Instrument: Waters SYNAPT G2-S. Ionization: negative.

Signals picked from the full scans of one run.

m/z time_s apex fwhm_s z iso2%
246.075 823 2.6e3 20 - -
194.905 823 1.7e3 51 - -
150.915 823 1.4e3 40 - -
326.902 823 6.2e2 36 - -
225.061 823 5.7e2 20 - -
258.915 823 5.6e2 28 - -
231.051 823 4.6e2 16 - -
447.808 823 2.4e2 36 - -
318.886 823 1.5e2 33 - -
307.855 827 1.5e3 40 - -
240.910 827 9.8e2 40 - -
263.865 827 8.6e2 28 - -
323.854 827 7.0e2 36 - -
185.884 827 5.6e2 20 - -
443.831 827 4.6e2 16 - -
339.826 827 4.4e2 20 - -
148.900 827 4.3e2 44 - -
495.842 827 2.5e2 39 - -
354.855 827 2.3e2 33 - -
137.899 827 2.2e2 59 - -
281.853 827 2.0e2 39 - -
222.845 827 2.0e2 36 - -
446.764 827 1.7e2 28 - -
506.774 827 1.6e2 35 - -
240.906 830 9.3e2 33 - -
350.857 830 7.8e2 35 - -
427.857 830 7.6e2 52 - -
218.867 830 6.2e2 15 - -
217.860 830 5.7e2 24 - -
407.813 830 4.6e2 24 - -
375.842 830 4.5e2 24 - -
595.698 830 4.3e2 52 - -
379.819 830 3.8e2 28 - -
354.833 830 3.8e2 28 - -
410.811 830 3.5e2 36 - -
394.890 830 3.5e2 52 - -
233.930 830 3.5e2 39 - -
247.894 830 3.5e2 24 - -
524.741 830 1.9e2 35 - -
728.691 830 1.2e2 43 - -
